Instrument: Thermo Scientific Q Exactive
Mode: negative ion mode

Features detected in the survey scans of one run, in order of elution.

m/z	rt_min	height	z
181.009	10.54	1.3e5	-
246.981	10.54	4.1e4	-
135.894	10.57	5.9e4	-
204.970	10.59	5.1e4	-
136.891	10.62	1.6e5	-
148.906	10.62	9.5e4	-
77.015	10.64	8.8e4	-
141.071	10.67	9.3e4	-
148.101	10.67	7.3e4	-
346.025	10.67	6.2e4	-
216.902	10.67	5.3e4	-
240.964	10.76	6.6e4	-
177.967	10.79	5.4e4	-
256.995	10.84	1.9e5	-
223.020	10.84	1.0e5	-
381.009	10.84	5.1e4	-
338.998	10.84	4.7e4	-
219.977	10.84	4.7e4	-
322.967	10.84	4.0e4	-
143.991	10.86	1.2e5	-
77.015	10.91	8.0e4	-
211.882	10.94	3.9e4	-
143.021	10.98	7.2e4	-
147.022	10.98	4.3e4	-
238.025	11.03	2.5e5	-
278.034	11.03	1.6e5	1
236.024	11.03	9.9e4	-
181.063	11.03	8.8e4	-
265.044	11.06	3.8e5	1
163.040	11.06	3.6e5	1
119.050	11.06	2.4e5	1
93.034	11.06	2.1e5	-
361.140	11.06	8.8e4	1
276.054	11.06	8.8e4	-
240.022	11.06	7.9e4	-
216.043	11.06	5.3e4	-
399.096	11.06	4.5e4	-
148.970	11.06	4.3e4	-
443.131	11.06	3.7e4	-
338.056	11.08	4.1e5	1
322.078	11.08	1.4e5	1
405.104	11.08	1.1e5	1
360.038	11.08	9.3e4	-
459.108	11.08	9.1e4	1
580.160	11.08	5.3e4	-
481.090	11.08	4.7e4	-
314.011	11.08	4.6e4	-
158.989	11.08	3.9e4	-
441.081	11.08	3.8e4	-
217.106	11.10	1.1e5	-
284.051	11.10	9.8e4	-
130.135	11.10	6.0e4	-
399.087	11.10	5.9e4	-
278.043	11.10	5.6e4	-
123.946	11.10	4.7e4	-
162.019	11.10	4.7e4	-
541.111	11.10	4.6e4	-
107.050	11.10	4.3e4	-
318.027	11.10	3.7e4	-
420.059	11.13	1.1e5	1
344.072	11.13	9.2e4	-
180.923	11.13	4.4e4	-
236.971	11.15	4.1e4	-
140.963	11.18	1.3e5	-
216.900	11.18	1.2e5	-
200.934	11.18	4.2e4	-
204.026	11.20	3.7e4	-
127.001	11.23	8.5e4	-
115.003	11.23	5.4e4	-
141.070	11.25	1.3e5	-
217.104	11.25	1.3e5	-
283.028	11.25	1.1e5	-
234.975	11.25	1.0e5	-
148.906	11.25	8.8e4	-
124.984	11.25	6.6e4	-
314.946	11.25	6.2e4	-
201.116	11.25	4.1e4	-
202.026	11.27	4.3e5	1
299.006	11.27	3.2e5	-
220.996	11.27	2.4e5	1
374.992	11.27	1.8e5	1
359.014	11.27	1.0e5	-
183.004	11.27	8.8e4	-
332.981	11.27	4.7e4	-
456.995	11.27	4.1e4	-
142.020	11.30	4.3e5	-
236.992	11.30	1.0e5	-
166.014	11.30	7.0e4	-
202.987	11.30	6.3e4	-
210.999	11.32	1.7e5	-
140.964	11.32	1.3e5	-
193.910	11.32	5.8e4	-
88.004	11.34	1.0e5	-
76.012	11.34	4.6e4	-
159.015	11.34	4.0e4	-
254.170	11.37	3.5e5	-
132.982	11.37	3.3e5	-
90.971	11.37	1.8e5	-
146.046	11.37	1.7e5	-
380.163	11.37	9.7e4	-
134.061	11.37	7.7e4	-
181.014	11.37	6.2e4	-
215.129	11.37	6.0e4	-
112.104	11.37	5.4e4	-
278.064	11.37	4.7e4	-
194.045	11.37	3.8e4	-
144.030	11.39	3.7e5	-
199.055	11.39	2.6e5	-
180.143	11.39	1.9e5	-
258.083	11.39	1.9e5	-
126.019	11.39	1.7e5	-
334.137	11.39	1.6e5	-
281.039	11.39	1.5e5	-
360.152	11.39	1.4e5	-
108.022	11.39	1.2e5	-
182.057	11.39	1.0e5	-
182.009	11.39	9.2e4	-
94.030	11.39	9.0e4	-
432.083	11.39	9.0e4	-
132.030	11.39	8.4e4	-
201.113	11.39	8.3e4	-
137.024	11.39	7.9e4	-
156.121	11.39	7.3e4	-
223.024	11.39	7.1e4	-
501.215	11.39	6.6e4	-
221.066	11.39	6.3e4	-
370.026	11.39	6.0e4	-
237.091	11.39	5.7e4	-
425.123	11.39	5.6e4	-
200.968	11.39	5.5e4	-
141.030	11.39	5.4e4	-
263.016	11.39	5.3e4	-
152.071	11.39	4.9e4	-
192.030	11.39	4.7e4	-
130.051	11.39	4.6e4	-
146.082	11.39	3.7e4	-
354.031	11.39	3.6e4	-
420.104	11.41	3.2e5	1
232.050	11.41	1.9e5	-
221.951	11.41	1.8e5	-
190.039	11.41	1.4e5	-
103.003	11.41	1.4e5	-
232.038	11.41	1.3e5	-
313.119	11.41	1.3e5	-
393.086	11.41	1.3e5	-
77.015	11.41	1.0e5	-
108.029	11.41	9.8e4	-
398.123	11.41	9.2e4	-
148.040	11.41	8.4e4	-
247.990	11.41	8.4e4	-
109.029	11.41	6.8e4	-
336.134	11.41	5.6e4	-
112.937	11.41	4.7e4	-
560.164	11.41	4.7e4	-
210.015	11.41	4.7e4	-
463.107	11.41	4.1e4	-
309.101	11.41	3.7e4	-
442.086	11.41	3.6e4	-
274.061	11.44	2.8e5	1
202.048	11.44	2.5e5	-
281.107	11.44	2.0e5	-
215.837	11.44	2.0e5	-
223.798	11.44	1.3e5	-
217.835	11.44	8.9e4	-
319.127	11.44	8.2e4	-
379.091	11.44	7.4e4	-
188.905	11.44	6.8e4	-
100.933	11.44	6.3e4	-
415.067	11.44	5.7e4	-
207.002	11.44	4.8e4	-
82.030	11.44	4.8e4	-
183.974	11.44	4.6e4	-
371.111	11.44	4.4e4	-
168.030	11.44	4.0e4	-
110.025	11.44	3.9e4	-
354.086	11.44	3.8e4	-
397.101	11.44	3.8e4	-
125.035	11.44	3.7e4	-
212.834	11.46	3.5e5	-
214.833	11.46	2.6e5	-
379.112	11.46	2.1e5	-
117.034	11.46	2.1e5	-
233.150	11.46	1.3e5	-
166.983	11.46	1.2e5	-
205.004	11.46	1.1e5	-
200.054	11.46	1.0e5	-
192.061	11.46	9.6e4	-
123.858	11.46	9.4e4	-
203.869	11.46	8.9e4	-
205.867	11.46	8.4e4	-
331.118	11.46	7.6e4	-
216.830	11.46	7.5e4	-
315.113	11.46	7.4e4	-
289.108	11.46	6.7e4	-
150.002	11.46	6.6e4	-
225.795	11.46	6.3e4	-
155.082	11.46	5.7e4	-
164.035	11.46	5.1e4	-
349.091	11.46	4.6e4	-
250.145	11.46	4.6e4	-
215.032	11.46	3.9e4	-
255.132	11.49	3.3e5	1
76.970	11.49	2.4e5	-
156.064	11.49	2.2e5	-
254.106	11.49	1.7e5	-
222.015	11.49	1.5e5	-
95.980	11.49	1.4e5	-
236.105	11.49	1.2e5	-
221.800	11.49	1.2e5	-
215.997	11.49	9.9e4	-
221.154	11.49	9.8e4	-
236.096	11.49	6.8e4	-
292.033	11.49	6.5e4	-
534.151	11.49	5.4e4	-
209.934	11.49	5.2e4	-
225.051	11.49	5.0e4	-
252.978	11.49	5.0e4	-
137.892	11.49	4.7e4	-
220.971	11.49	4.6e4	-
176.983	11.49	4.6e4	-
116.921	11.49	4.3e4	-
180.030	11.49	4.2e4	-
251.067	11.49	4.0e4	-
187.107	11.49	3.9e4	-
352.213	11.49	3.7e4	-
356.171	11.51	1.1e5	-
132.900	11.51	7.7e4	-
235.181	11.51	6.8e4	-
170.082	11.51	5.9e4	-
280.077	11.51	5.1e4	-
157.050	11.51	4.7e4	-
315.141	11.51	4.1e4	-
78.919	11.51	4.1e4	-
174.030	11.53	1.6e5	-
99.926	11.53	1.3e5	-
238.067	11.53	9.3e4	-
127.076	11.53	8.3e4	-
173.056	11.53	7.8e4	-
94.925	11.53	7.1e4	-
173.004	11.53	7.0e4	-
157.098	11.53	7.0e4	-
214.048	11.53	6.2e4	-
139.043	11.53	5.6e4	-
262.028	11.53	5.3e4	-
159.066	11.53	4.8e4	-
314.053	11.53	4.7e4	-
295.125	11.53	4.6e4	-
196.025	11.53	4.4e4	-
327.181	11.53	4.3e4	-
132.045	11.53	4.1e4	-
304.039	11.53	4.0e4	-
213.015	11.53	4.0e4	-
309.170	11.53	3.9e4	-
208.934	11.56	4.2e5	-
154.947	11.56	2.8e5	-
225.015	11.56	2.2e5	-
135.894	11.56	1.6e5	-
92.928	11.56	1.0e5	-
114.056	11.56	7.6e4	-
176.027	11.56	5.6e4	-
329.152	11.56	3.9e4	-
171.066	11.58	2.0e5	-
173.957	11.58	6.0e4	-
80.917	11.58	5.1e4	-
290.037	11.58	4.3e4	-
210.931	11.60	1.6e5	-
263.082	11.60	3.6e4	-
286.912	11.63	6.1e4	-
176.983	11.63	4.3e4	-
141.071	11.65	6.4e4	-
224.056	11.65	5.6e4	-
183.102	11.65	3.9e4	-
250.981	11.68	1.3e5	-
195.905	11.68	1.2e5	1
201.049	11.68	7.8e4	-
232.924	11.68	6.3e4	-
96.009	11.68	6.3e4	-
192.911	11.68	4.1e4	-
237.950	11.68	4.0e4	-
101.981	11.68	3.9e4	-
139.999	11.68	3.7e4	-
99.006	11.70	2.9e5	-
165.019	11.70	2.3e5	1
236.953	11.70	2.2e5	-
196.994	11.70	1.8e5	-
246.981	11.70	5.8e4	-
240.964	11.70	3.7e4	-
181.009	11.72	1.5e5	-
204.970	11.72	8.0e4	-
272.883	11.72	7.4e4	-
278.000	11.75	2.8e5	-
313.931	11.75	1.3e5	-
187.097	11.75	9.3e4	-
256.995	11.75	7.7e4	-
143.991	11.75	7.6e4	-
174.954	11.75	4.0e4	-
188.939	11.75	3.7e4	-
320.047	11.77	7.7e4	-
348.139	11.80	2.8e5	1
347.140	11.80	9.2e4	-
160.089	11.82	1.0e5	-
193.910	11.82	4.4e4	-
285.001	11.84	2.4e5	-
116.972	11.84	1.5e5	-
312.988	11.84	1.2e5	-
283.141	11.84	6.6e4	-
265.002	11.84	4.3e4	-
225.026	11.84	3.6e4	-
115.040	11.87	4.1e5	-
72.993	11.87	3.4e5	-
87.027	11.87	8.8e4	-
118.969	11.87	6.3e4	-
381.009	11.87	4.5e4	-
110.036	11.87	4.2e4	-
197.093	11.87	3.9e4	-
240.155	11.87	3.9e4	-
409.103	11.87	3.8e4	-
534.222	11.87	3.6e4	-
104.034	11.89	2.0e5	-
289.050	11.89	1.0e5	-
207.058	11.89	9.7e4	-
475.132	11.89	9.4e4	-
73.020	11.92	4.1e5	-
470.227	11.92	3.0e5	-
158.939	11.92	1.5e5	-
117.928	11.92	1.2e5	-
145.030	11.92	9.1e4	-
301.151	11.92	8.2e4	-
246.065	11.92	7.3e4	-
469.224	11.92	6.2e4	-
263.012	11.92	4.3e4	-
196.025	11.92	3.9e4	-
144.111	11.92	3.8e4	-
314.945	11.92	3.7e4	-
143.023	11.94	3.5e5	-
250.076	11.94	3.5e5	-
94.038	11.94	2.6e5	-
222.943	11.94	1.8e5	-
205.051	11.94	1.4e5	-
199.055	11.94	1.0e5	-
158.033	11.94	6.5e4	-
283.053	11.94	5.6e4	-
137.986	11.94	4.5e4	-
242.052	11.94	4.1e4	-
219.945	11.94	4.0e4	-
281.037	11.94	4.0e4	-
115.939	11.94	3.8e4	-
115.040	11.96	4.2e5	-
174.037	11.96	1.0e5	-
86.024	11.96	8.1e4	-
203.868	11.96	6.9e4	-
205.867	11.96	6.6e4	-
267.000	11.96	6.2e4	-
261.083	11.96	5.2e4	-
331.096	11.96	4.9e4	-
221.800	11.96	4.6e4	-
248.195	11.98	1.9e5	-
214.833	11.98	1.4e5	-
249.068	11.98	1.1e5	-
92.028	11.98	6.8e4	-
141.071	11.98	6.5e4	-
148.906	11.98	5.1e4	-
122.024	11.98	5.0e4	-
567.232	11.98	5.0e4	-
220.153	11.98	4.8e4	-
92.024	11.98	4.4e4	-
155.061	11.98	4.3e4	-
166.996	12.01	2.3e5	-
223.155	12.01	1.8e5	-
71.013	12.01	1.1e5	-
307.113	12.01	1.0e5	-
425.068	12.01	9.0e4	-
273.103	12.01	7.0e4	-
407.136	12.01	7.0e4	-
116.034	12.01	6.9e4	-
258.073	12.01	6.5e4	-
210.076	12.01	5.2e4	-
92.044	12.01	4.9e4	-
103.022	12.03	4.2e5	-
110.045	12.03	3.1e5	-
219.046	12.03	1.9e5	-
334.127	12.03	1.9e5	-
212.834	12.03	1.6e5	-
156.027	12.03	1.5e5	-
350.155	12.03	1.3e5	-
93.038	12.03	1.1e5	-
201.071	12.03	1.1e5	-
136.024	12.03	9.6e4	-
382.145	12.03	9.1e4	-
303.158	12.03	7.4e4	-
372.160	12.03	7.1e4	-
563.229	12.03	6.1e4	-
217.029	12.03	6.0e4	-
301.123	12.03	5.5e4	-
251.097	12.03	5.4e4	-
186.077	12.05	3.3e5	-
77.015	12.05	2.8e5	-
225.054	12.05	2.3e5	-
185.105	12.05	2.1e5	-
138.056	12.05	1.1e5	-
